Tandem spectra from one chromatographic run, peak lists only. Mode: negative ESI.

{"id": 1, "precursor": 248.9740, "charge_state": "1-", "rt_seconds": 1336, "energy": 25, "peaks": {"180.9113": 100,"248.9741": 99,"112.9850": 86,"198.9221": 7,"220.9073": 3,"152.9172": 3,"180.9727": 3}}

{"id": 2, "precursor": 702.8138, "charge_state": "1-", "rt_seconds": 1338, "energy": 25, "peaks": {"304.9163": 100,"112.9851": 84,"294.8888": 75,"301.9493": 61,"174.9564": 49,"278.9158": 48,"346.9059": 40,"498.7947": 38,"102.9565": 31,"398.2112": 28,"243.9305": 26}}

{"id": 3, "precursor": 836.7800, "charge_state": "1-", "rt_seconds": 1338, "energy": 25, "peaks": {"112.9851": 100,"304.9159": 99,"564.8356": 98,"174.9560": 71,"434.8746": 64,"387.6805": 45,"644.7558": 44,"281.0014": 43,"385.3794": 41}}

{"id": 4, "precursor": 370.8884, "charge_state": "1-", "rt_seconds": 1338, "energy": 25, "peaks": {"166.9233": 100,"174.9563": 65,"302.8421": 27,"234.9154": 24,"217.8942": 16,"266.9640": 13,"197.2223": 13}}

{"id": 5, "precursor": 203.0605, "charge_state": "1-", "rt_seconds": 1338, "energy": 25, "peaks": {"161.0130": 100,"203.0603": 26,"118.9657": 8,"156.9986": 6,"158.9969": 5,"114.9384": 5,"201.0460": 3,"175.0648": 2}}

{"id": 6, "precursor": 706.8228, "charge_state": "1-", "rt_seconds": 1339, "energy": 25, "peaks": {"304.9156": 100,"434.8741": 96,"112.9849": 24,"174.9564": 22,"440.8271": 12,"428.3142": 9,"664.5853": 9,"102.9561": 8,"178.7792": 8,"110.9170": 6,"110.9043": 6,"108.9838": 6}}

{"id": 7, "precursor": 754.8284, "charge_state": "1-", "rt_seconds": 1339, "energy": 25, "peaks": {"112.9852": 100,"213.7712": 91,"414.8934": 91,"278.9140": 75,"482.8147": 62,"346.9021": 47,"174.9549": 41,"414.8309": 34,"301.8987": 33,"163.1279": 32,"142.0241": 32,"348.0664": 32,"77.8909": 31,"218.7446": 30}}

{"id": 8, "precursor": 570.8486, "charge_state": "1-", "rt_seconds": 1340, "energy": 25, "peaks": {"304.9152": 100,"434.8756": 41,"174.9559": 40,"366.8994": 7,"310.8714": 4,"278.9164": 4,"440.8301": 4,"196.0688": 4,"204.9279": 3,"356.4313": 3,"97.0750": 3}}

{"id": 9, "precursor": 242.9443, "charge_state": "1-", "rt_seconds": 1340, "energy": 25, "peaks": {"174.9560": 100,"146.9609": 26}}

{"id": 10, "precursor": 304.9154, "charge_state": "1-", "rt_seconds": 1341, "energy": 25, "peaks": {"174.9560": 100,"146.9608": 17,"304.9154": 4}}

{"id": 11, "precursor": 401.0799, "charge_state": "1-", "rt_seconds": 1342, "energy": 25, "peaks": {"331.1117": 100,"112.9853": 84,"357.0889": 83,"248.9013": 79,"264.9388": 54,"313.0991": 38,"174.9569": 36,"333.0038": 29,"264.8740": 28,"265.8906": 21,"192.9328": 19,"350.8753": 18,"219.0150": 15,"311.1938": 14,"176.9908": 12}}

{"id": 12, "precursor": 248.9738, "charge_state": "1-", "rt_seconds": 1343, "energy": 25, "peaks": {"248.9740": 100,"180.9110": 81,"112.9850": 74,"198.9218": 6,"152.9171": 3,"220.9061": 3}}

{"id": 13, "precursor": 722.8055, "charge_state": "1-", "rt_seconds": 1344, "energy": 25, "peaks": {"304.9159": 100,"382.8752": 95,"112.9848": 87,"450.8609": 63,"174.9561": 39,"434.8783": 33,"311.9174": 31,"306.7050": 29,"139.1053": 28,"278.8094": 28,"305.8369": 27}}

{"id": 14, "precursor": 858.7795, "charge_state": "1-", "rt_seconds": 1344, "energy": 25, "peaks": {"112.9850": 100,"217.8940": 77,"474.3331": 64,"174.9566": 59,"149.1347": 58,"130.0678": 51}}

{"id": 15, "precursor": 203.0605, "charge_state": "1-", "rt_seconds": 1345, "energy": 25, "peaks": {"161.0130": 100,"203.0604": 23,"118.9656": 9,"156.9989": 5,"158.9975": 5,"201.0453": 4,"114.9382": 3,"175.0647": 2}}

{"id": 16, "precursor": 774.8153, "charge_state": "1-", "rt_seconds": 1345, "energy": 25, "peaks": {"434.8735": 100,"304.9132": 80,"112.9851": 38,"214.9893": 33,"174.9557": 32,"399.0770": 14,"112.9123": 14,"168.1766": 13,"110.0555": 13,"183.9798": 13}}

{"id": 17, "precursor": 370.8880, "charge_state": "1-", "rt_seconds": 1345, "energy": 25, "peaks": {"166.9236": 100,"174.9564": 61,"234.9126": 23,"302.8446": 17,"302.9011": 14,"161.1039": 12}}

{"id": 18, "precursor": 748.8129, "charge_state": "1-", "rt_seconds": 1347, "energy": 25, "peaks": {"408.8712": 100,"476.8591": 98,"112.9851": 48,"278.9162": 33,"544.7880": 33,"304.9130": 28,"102.9565": 22,"174.9566": 21}}

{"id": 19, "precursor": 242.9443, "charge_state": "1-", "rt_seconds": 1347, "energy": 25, "peaks": {"174.9560": 100,"146.9608": 26}}

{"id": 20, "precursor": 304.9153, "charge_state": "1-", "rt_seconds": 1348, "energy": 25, "peaks": {"174.9560": 100,"146.9608": 16,"304.9148": 4}}

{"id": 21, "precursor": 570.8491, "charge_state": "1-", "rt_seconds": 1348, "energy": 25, "peaks": {"304.9151": 100,"174.9558": 40,"434.8752": 38,"366.8965": 5,"278.9168": 4,"261.9952": 3,"231.0932": 3}}

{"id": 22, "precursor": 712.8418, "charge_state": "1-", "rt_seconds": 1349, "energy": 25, "peaks": {"304.9154": 100,"112.9851": 26,"508.8214": 19,"440.8322": 19,"174.9563": 18,"301.9508": 11,"372.9039": 11,"440.8948": 9,"102.9564": 8,"472.0983": 7,"167.1351": 7,"294.8932": 6}}

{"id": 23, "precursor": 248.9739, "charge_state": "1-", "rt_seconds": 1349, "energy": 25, "peaks": {"248.9740": 100,"180.9109": 75,"112.9850": 75,"198.9220": 6,"180.9730": 2,"152.9176": 2,"220.9072": 2,"136.9318": 2}}

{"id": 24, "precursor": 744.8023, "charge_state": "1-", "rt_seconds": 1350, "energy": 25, "peaks": {"112.9852": 100,"472.8539": 69,"174.9563": 60,"404.8655": 51,"540.8439": 40,"278.9160": 34,"398.7647": 27,"338.4149": 27,"276.0717": 26,"515.1926": 26,"596.9442": 25,"131.1176": 24,"92.8756": 23,"296.9311": 23}}

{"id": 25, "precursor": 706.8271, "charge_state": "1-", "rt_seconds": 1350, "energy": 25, "peaks": {"304.9153": 100,"434.8748": 91,"174.9563": 23,"112.9852": 20,"215.9019": 14,"502.8605": 11,"570.7867": 10,"206.0982": 8,"419.2903": 8}}

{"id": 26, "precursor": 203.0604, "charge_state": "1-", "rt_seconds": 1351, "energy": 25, "peaks": {"161.0130": 100,"203.0604": 22,"118.9656": 11,"114.9380": 5,"156.9998": 5,"158.9972": 4,"146.9607": 2}}

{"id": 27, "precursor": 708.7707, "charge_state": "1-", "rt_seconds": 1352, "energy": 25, "peaks": {"112.9852": 100,"174.9564": 58,"215.1017": 45,"458.7470": 35,"701.8088": 28,"203.0166": 25,"179.9518": 24}}

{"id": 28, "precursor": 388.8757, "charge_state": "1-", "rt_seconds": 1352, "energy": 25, "peaks": {"174.9560": 100,"252.9119": 22,"146.9609": 11,"304.9162": 8}}

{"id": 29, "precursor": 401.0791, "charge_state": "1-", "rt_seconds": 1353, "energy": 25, "peaks": {"331.1095": 100,"357.0902": 82,"112.9850": 80,"248.9023": 70,"264.9378": 54,"313.0999": 38,"174.9557": 36,"301.9047": 35,"333.0019": 33,"264.8750": 30,"196.8852": 22,"180.9755": 21,"339.0800": 16}}

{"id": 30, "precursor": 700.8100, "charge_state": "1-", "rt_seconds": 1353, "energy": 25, "peaks": {"304.9154": 100,"434.8728": 45,"112.9850": 45,"174.9562": 31,"564.8322": 17,"496.8592": 13,"248.0492": 11,"186.9516": 9}}

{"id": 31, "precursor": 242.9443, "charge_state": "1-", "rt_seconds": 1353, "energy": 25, "peaks": {"174.9559": 100,"146.9608": 26}}

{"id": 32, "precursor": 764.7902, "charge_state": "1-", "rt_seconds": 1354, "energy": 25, "peaks": {"112.9848": 100,"288.9368": 72,"304.9140": 58,"278.9164": 58,"408.8759": 54,"174.9569": 50,"492.8481": 40}}

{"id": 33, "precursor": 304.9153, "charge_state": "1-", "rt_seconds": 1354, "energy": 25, "peaks": {"174.9559": 100,"146.9608": 17,"304.9152": 4}}

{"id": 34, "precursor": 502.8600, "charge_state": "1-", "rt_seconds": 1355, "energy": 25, "peaks": {"304.9153": 100,"174.9559": 46,"434.8755": 14,"366.8992": 7,"301.9503": 6,"298.8836": 5,"278.9165": 4,"262.3195": 4,"310.9992": 3,"427.8973": 3,"354.3187": 3,"83.1091": 3}}

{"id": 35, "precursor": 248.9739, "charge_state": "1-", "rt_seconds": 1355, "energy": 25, "peaks": {"248.9740": 100,"112.9849": 83,"180.9106": 76,"198.9225": 7,"180.9733": 3,"152.9174": 2,"220.9076": 2,"136.9323": 2}}

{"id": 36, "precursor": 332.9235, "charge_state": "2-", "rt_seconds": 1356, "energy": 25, "peaks": {"112.9849": 100,"174.9560": 38,"265.1501": 29,"214.4943": 27,"248.9022": 27,"264.9370": 23,"196.8860": 15,"286.9564": 13,"264.8757": 13,"180.9735": 12,"597.9608": 11,"183.8919": 9,"389.5121": 9,"107.3335": 8}}

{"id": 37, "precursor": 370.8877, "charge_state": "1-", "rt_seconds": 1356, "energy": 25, "peaks": {"166.9237": 100,"174.9565": 87,"234.9144": 38,"302.8452": 19,"261.8860": 16,"202.9181": 15,"119.8840": 15,"254.2808": 13}}

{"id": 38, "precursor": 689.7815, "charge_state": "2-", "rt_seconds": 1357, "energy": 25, "peaks": {"112.9851": 100,"214.6710": 50,"174.9576": 26,"214.6505": 26,"444.5934": 25,"767.4996": 25,"99.4715": 23,"360.1210": 23,"318.0029": 23,"140.9315": 23,"218.8361": 22,"404.2001": 22,"183.6854": 22,"157.2482": 21,"105.8101": 21,"92.7202": 20,"187.5539": 20}}

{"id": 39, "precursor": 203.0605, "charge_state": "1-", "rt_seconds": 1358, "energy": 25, "peaks": {"161.0130": 100,"203.0603": 22,"118.9655": 8,"156.9989": 6,"114.9384": 5,"158.9972": 5,"201.0454": 3}}

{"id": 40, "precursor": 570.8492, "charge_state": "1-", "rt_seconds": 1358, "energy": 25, "peaks": {"304.9151": 100,"434.8740": 38,"174.9558": 34,"366.9008": 6,"112.9854": 4,"310.8736": 4,"196.8689": 3,"521.4117": 3,"223.1524": 3,"364.1322": 3,"301.3624": 3}}

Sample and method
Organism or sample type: Homo sapiens
MS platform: ABI Sciex 6600 TripleTOF
Material: Cultured cells
Strain: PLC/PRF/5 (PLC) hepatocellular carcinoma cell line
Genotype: circLARP2 knockout
Sample: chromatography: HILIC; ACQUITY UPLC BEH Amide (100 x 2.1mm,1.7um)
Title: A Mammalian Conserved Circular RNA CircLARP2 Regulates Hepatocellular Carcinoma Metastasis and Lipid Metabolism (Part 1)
